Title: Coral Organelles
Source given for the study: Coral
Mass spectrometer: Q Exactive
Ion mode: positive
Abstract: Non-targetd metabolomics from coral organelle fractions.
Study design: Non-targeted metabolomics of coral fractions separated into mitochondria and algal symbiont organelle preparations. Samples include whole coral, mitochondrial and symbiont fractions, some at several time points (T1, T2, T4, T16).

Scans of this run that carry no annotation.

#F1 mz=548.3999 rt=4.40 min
548.3996/100.0; 268.2057/31.8; 230.1903/16.7; 281.1990/10.6; 269.2053/7.1; 319.2107/4.5; 282.2037/3.4; 231.1940/2.9; 132.0789/2.5; 270.2192/1.9; 361.2696/1.6; 144.0429/1.4; 546.3754/1.3; 415.3261/1.1; 200.0456/1.0; 207.1319/1.0; 143.0735/1.0; 378.2984/1.0; 95.0856/1.0; 120.0804/1.0; 546.4077/1.0; 232.1971/0.9; 144.0825/0.9; 320.2244/0.9; 106.0697/0.9; 266.8668/0.9; 207.0983/0.9; 357.2131/0.9; 196.0741/0.9; 268.7159/0.8; 186.1259/0.8; 295.2179/0.8; 123.0461/0.8; 134.1015/0.8; 338.1729/0.8; 106.0529/0.8

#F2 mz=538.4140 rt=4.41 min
538.4156/100.0; 244.2059/37.3; 536.3992/24.9; 295.2169/13.7; 245.2086/10.5; 242.1889/10.2; 349.2617/4.3; 296.2198/3.7; 244.1680/2.3; 230.1869/2.2; 243.1912/2.2; 128.0404/1.6; 120.0825/1.4; 391.3122/1.3; 169.0448/1.3; 231.1967/1.3; 167.1102/1.3; 141.1188/1.3; 147.0448/1.2; 148.1121/1.2; 147.0995/1.2; 335.2504/1.2; 200.1794/1.1; 209.1316/1.1; 268.1980/1.1; 246.1338/1.1; 535.3892/1.1; 176.0737/1.1; 213.0909/1.1; 355.3214/1.1; 378.2954/1.0; 493.5010/1.0; 465.9923/1.0; 269.2945/1.0; 281.2251/1.0; 335.0552/1.0

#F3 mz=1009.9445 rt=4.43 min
1009.9446/100.0; 120.0825/15.2; 1004.9611/9.1; 183.1440/8.5; 952.1620/6.8; 1005.1994/6.8; 1005.7179/6.0; 952.6718/5.8; 957.4014/5.7; 948.1240/5.5; 1002.9233/5.2; 1005.5392/5.2; 976.9194/4.7; 1002.9840/4.5; 1004.6820/4.5; 1005.4162/4.5; 953.4296/4.5; 957.6935/4.4; 952.8911/4.1; 1003.5519/4.1; 233.1449/4.1; 308.1963/4.1; 1002.4244/3.8; 958.4241/3.7; 952.4510/3.6; 1005.4744/3.6; 932.9653/3.3; 853.7798/3.3; 976.6767/3.2; 1001.6479/3.2; 1002.6301/3.2

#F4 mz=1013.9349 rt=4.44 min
1009.9456/100.0; 1010.1929/72.5; 1010.7016/64.5; 1013.9367/62.6; 1010.4396/51.3; 1009.6870/49.2; 1010.9406/39.2; 120.0818/25.2; 1009.4677/17.0; 1003.1754/15.5; 1002.9169/14.2; 391.1816/13.4; 957.6737/12.0; 622.0132/11.3; 1003.4539/10.3; 1003.7150/9.3; 1004.1652/9.2; 998.9022/9.0; 1003.3514/8.5; 1002.6844/8.5; 1011.4186/8.1; 919.3812/7.7; 1003.4191/7.5; 1010.5349/7.5; 950.2381/7.2; 211.1444/7.0; 997.7889/6.8; 1006.9387/6.8; 1011.1774/6.7; 958.1592/6.4; 419.2534/5.9; 961.3940/5.9

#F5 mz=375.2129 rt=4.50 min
375.2130/100.0; 295.2136/19.5; 119.0876/10.8; 373.1866/10.6; 185.1315/10.3; 153.0734/10.2; 357.2018/9.9; 105.0707/9.4; 247.1422/9.3; 143.0868/9.1; 178.1182/7.9; 155.1236/7.6; 156.0985/7.5; 169.0674/7.2; 185.1055/7.1; 189.0163/7.1; 358.3088/7.1; 167.0881/7.0; 110.0704/6.9; 197.0961/6.6; 115.0408/6.5; 170.1104/6.5; 133.9692/6.2; 200.1557/6.2; 113.0575/6.1; 161.1420/6.1; 191.0318/6.0; 135.0643/5.9; 130.0689/5.8; 325.2587/5.8; 187.1102/5.7; 190.1267/5.7; 191.1101/5.7; 221.1609/5.7; 157.0888/5.6; 219.1070/5.6

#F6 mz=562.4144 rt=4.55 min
562.4159/100.0; 268.2050/38.6; 295.2154/15.8; 269.2079/8.7; 560.3967/5.5; 244.2051/3.6; 296.2201/1.9; 319.2177/1.9; 285.1810/1.8; 132.0819/1.5; 242.1918/1.4; 172.1147/1.4; 373.2620/1.3; 105.0724/1.3; 309.1854/1.2; 293.1962/1.2; 267.1909/1.1; 160.1073/1.1; 174.1266/1.0; 117.0572/1.0; 443.3513/1.0; 106.0632/0.9; 118.0634/0.9; 387.2879/0.8; 375.1827/0.8; 267.1630/0.8; 327.1931/0.8; 155.0631/0.8; 135.1191/0.7; 229.1824/0.7; 173.0910/0.7; 149.1180/0.7; 263.2058/0.7; 421.1381/0.7; 150.0526/0.7; 342.0997/0.7

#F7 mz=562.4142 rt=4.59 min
562.4141/100.0; 268.2057/39.3; 295.2164/12.3; 269.2075/6.6; 560.3989/4.9; 244.2061/3.7; 229.9612/3.6; 296.2185/2.8; 309.9194/2.0; 373.2719/1.8; 132.0840/1.7; 227.9636/1.6; 319.2130/1.3; 361.8594/1.2; 559.3793/1.2; 237.0999/1.1; 186.1249/1.1; 295.1739/1.0; 118.0655/1.0; 242.1866/1.0; 541.3596/1.0; 270.2136/0.8; 391.3145/0.8; 133.0884/0.8; 388.2887/0.7; 230.9679/0.7; 149.0453/0.7; 134.0957/0.7; 196.0748/0.6; 129.0986/0.6; 560.3372/0.6; 146.0969/0.6; 278.1758/0.6; 359.8579/0.6; 374.2704/0.6; 117.0553/0.6

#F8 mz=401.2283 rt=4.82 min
401.2307/100.0; 115.9604/14.1; 302.1368/11.9; 256.1295/9.5; 133.9673/8.4; 230.1860/8.1; 399.2125/7.9; 243.0122/7.8; 289.9321/7.4; 304.1183/7.0; 121.1028/6.9; 160.1137/6.4; 141.0760/5.9; 223.0882/5.8; 316.2251/5.8; 227.0801/5.7; 228.1730/5.6; 266.1677/5.6; 97.0645/5.5; 152.1129/5.2; 210.1306/5.2; 262.9726/5.2; 110.0753/5.2; 302.2152/5.1; 323.1360/5.1; 281.2100/5.0; 184.0780/4.9; 255.0991/4.9; 325.0257/4.9; 154.0689/4.8; 279.0887/4.8; 186.0096/4.7; 149.0950/4.5; 235.1401/4.5; 297.1794/4.5; 375.9521/4.5

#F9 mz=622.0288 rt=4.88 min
622.0291/100.0; 540.0054/15.3; 477.9880/5.8; 558.0166/4.9; 393.9691/3.4; 475.9925/3.4; 455.9860/3.1; 415.9714/2.5; 413.9756/2.1; 331.9523/2.0; 541.0095/1.8; 351.9587/1.4; 289.9415/1.4; 457.9859/1.1; 353.9549/0.8; 478.9802/0.8; 333.9507/0.8; 287.9429/0.8; 373.9625/0.7; 269.9365/0.7; 395.9672/0.6; 349.9627/0.6; 290.9251/0.6; 329.9585/0.6; 559.0211/0.6; 311.9479/0.6; 521.2539/0.6; 291.9373/0.6; 391.9774/0.5; 416.9594/0.5; 125.9921/0.5

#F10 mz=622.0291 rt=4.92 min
622.0289/100.0; 540.0053/15.5; 477.9887/6.0; 558.0157/5.4; 475.9942/3.9; 455.9862/3.2; 393.9685/2.9; 413.9747/2.2; 415.9706/2.0; 541.0067/1.7; 331.9529/1.7; 289.9422/1.5; 351.9590/1.3; 457.9852/1.0; 333.9486/0.7; 287.9466/0.7; 353.9549/0.7; 395.9683/0.7; 391.9730/0.7; 290.9265/0.7; 329.9581/0.6; 245.9363/0.6; 311.9454/0.6; 411.9803/0.6; 478.9930/0.6; 559.0155/0.6; 352.9443/0.5; 373.9641/0.5; 291.9392/0.5; 204.9753/0.5; 269.9351/0.5

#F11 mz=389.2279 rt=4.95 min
389.2277/100.0; 105.0709/8.9; 230.1914/7.2; 120.0879/6.5; 190.9495/5.8; 295.2124/5.8; 144.0647/5.5; 146.0556/5.1; 195.0620/5.0; 277.0894/5.0; 155.1353/4.9; 329.2945/4.9; 169.0262/4.8; 199.0404/4.5; 147.0840/4.4; 161.0078/4.4; 203.0560/4.2; 149.0641/4.1; 173.0652/4.1; 133.1023/4.1; 149.0937/4.1; 330.1422/4.1; 150.0762/4.0; 184.1243/4.0; 237.0765/4.0; 220.1290/3.9; 233.1181/3.9; 148.9893/3.8; 135.0832/3.8; 157.1031/3.8; 217.1322/3.7; 297.1104/3.7; 322.9004/3.7; 333.1205/3.7; 310.1747/3.7; 202.1131/3.6

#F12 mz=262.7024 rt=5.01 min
230.1889/100.0; 132.0823/31.4; 244.2034/21.7; 106.0640/21.2; 231.1922/21.0; 202.1599/17.9; 146.0992/17.7; 120.0796/14.9; 245.2004/12.1; 232.2077/11.9; 203.1469/11.6; 213.9503/11.2; 219.0868/10.9; 159.1007/10.1; 185.1261/9.0; 258.0649/9.0; 118.0681/8.8; 168.1184/8.4; 242.1844/8.4; 101.0990/8.3; 98.9752/8.2; 136.0782/7.9; 190.1590/7.8; 232.0997/7.8; 115.0425/7.7; 130.0661/7.7; 207.0605/7.6; 144.0923/7.4; 202.9805/7.4; 204.0879/7.2; 261.1324/7.2; 146.0722/7.1; 153.0779/7.1; 144.9450/7.0; 182.9191/7.0; 218.0242/7.0
